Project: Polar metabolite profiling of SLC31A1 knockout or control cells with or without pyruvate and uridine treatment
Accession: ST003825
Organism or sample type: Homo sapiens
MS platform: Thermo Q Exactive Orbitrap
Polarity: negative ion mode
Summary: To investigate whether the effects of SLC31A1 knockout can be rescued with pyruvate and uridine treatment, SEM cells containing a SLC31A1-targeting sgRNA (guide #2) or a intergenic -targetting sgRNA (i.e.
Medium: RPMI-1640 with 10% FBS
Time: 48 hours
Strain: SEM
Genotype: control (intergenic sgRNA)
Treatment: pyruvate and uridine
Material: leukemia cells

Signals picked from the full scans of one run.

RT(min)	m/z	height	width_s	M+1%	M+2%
10.73	145.051	1.1e5	44	-	-
10.73	282.522	1.1e5	9	-	-
10.73	362.085	9.9e4	38	-	-
10.73	76.012	9.2e4	17	-	-
10.73	168.984	9.1e4	29	-	-
10.73	667.024	7.4e4	14	-	-
10.75	362.042	7.1e5	21	-	-
10.75	208.047	1.1e5	9	-	-
10.75	130.015	1.0e5	6	-	-
10.75	152.036	9.5e4	15	-	-
10.78	363.068	5.4e5	20	-	-
10.78	282.020	3.8e5	11	-	-
10.78	422.993	2.2e5	6	-	-
10.78	176.020	1.8e5	11	-	-
10.78	207.004	1.8e5	6	-	-
10.78	189.021	1.4e5	24	-	-
10.78	229.035	1.2e5	20	-	-
10.78	527.069	1.1e5	19	-	-
10.78	439.092	1.0e5	12	-	-
10.78	121.041	9.7e4	27	-	-
10.78	352.042	9.5e4	29	-	-
10.78	123.056	9.3e4	24	-	-
10.78	140.035	8.7e4	9	-	-
10.78	154.047	7.6e4	9	-	-
10.80	578.960	2.7e5	20	32	27
10.80	197.977	2.3e5	6	-	-
10.80	291.036	2.2e5	32	-	-
10.80	381.038	1.3e5	21	-	-
10.80	288.976	1.0e5	11	-	-
10.80	372.004	1.0e5	12	-	-
10.82	351.038	7.1e5	37	-	-
10.82	317.016	2.1e5	11	22	-
10.83	633.001	2.5e5	12	-	-
10.83	104.035	1.6e5	14	-	-
10.83	527.959	1.1e5	12	-	-
10.83	364.072	1.1e5	5	-	-
10.83	359.990	1.1e5	12	-	-
10.83	619.006	1.0e5	8	-	-
10.83	213.007	9.6e4	6	-	-
10.83	439.073	8.0e4	10	-	-
10.83	237.092	7.4e4	5	-	-
10.85	424.964	1.9e5	14	25	-
10.85	323.029	4.6e5	11	8	-
10.85	78.959	3.4e5	20	-	-
10.85	505.988	2.0e5	14	-	-
10.85	291.084	1.6e5	27	-	-
10.85	807.002	1.5e5	12	-	-
10.85	197.912	1.1e5	38	-	-
10.85	611.020	1.1e5	14	18	-
10.85	310.050	1.0e5	17	-	-
10.85	84.009	1.0e5	40	-	-
10.85	442.976	1.0e5	12	26	-
10.85	251.041	8.6e4	21	-	-
10.85	223.046	7.7e4	5	-	-
10.85	227.202	7.0e4	18	-	-
10.85	116.983	6.9e4	6	-	-
10.88	99.009	9.4e5	8	-	-
10.88	87.009	7.7e5	6	-	-
10.88	263.475	1.5e5	11	-	-
10.88	249.025	1.0e5	15	-	-
10.88	153.946	8.9e4	47	-	-
10.88	353.054	8.0e4	12	-	-
10.90	461.058	5.0e5	14	28	5
10.90	254.991	3.4e5	13	-	-
10.90	309.047	8.5e5	16	-	-
10.90	275.041	5.7e5	17	-	-
10.90	335.074	5.4e5	9	-	-
10.90	135.013	1.7e5	6	-	-
10.90	329.052	1.6e5	11	7	-
10.90	335.990	1.5e5	11	-	-
10.90	497.059	9.1e4	3	-	-
10.90	287.041	7.6e4	6	-	-
10.92	477.069	1.6e5	16	22	-
10.92	289.116	1.1e5	12	-	-
10.93	362.051	8.2e5	12	-	-
10.93	135.025	5.8e5	8	-	-
10.93	483.044	1.8e5	14	33	-
10.93	417.068	1.3e5	31	-	-
10.93	146.025	1.3e5	118	-	-
10.93	570.074	1.2e5	12	-	-
10.93	112.004	9.3e4	6	-	-
10.93	268.039	8.9e4	8	-	-
10.93	112.999	7.6e4	37	-	-
10.93	87.045	7.4e4	6	-	-
10.93	172.025	7.2e4	6	-	-
10.93	132.030	6.9e4	11	-	-
10.95	87.009	6.6e5	5	-	-
10.95	357.047	1.8e5	10	-	-
10.95	221.031	1.2e5	12	-	-
10.95	185.112	1.0e5	47	-	-
10.95	539.125	8.9e4	26	-	-
10.95	129.056	8.3e4	18	-	-
10.95	129.092	7.7e4	11	-	-
10.95	449.035	7.0e4	11	-	-
10.95	336.077	7.0e4	12	-	-
10.95	276.044	6.9e4	17	-	-
10.98	99.009	8.7e5	8	-	-
10.98	451.073	7.3e5	17	-	-
10.98	241.012	3.0e5	11	-	-
10.98	379.089	2.4e5	96	-	-
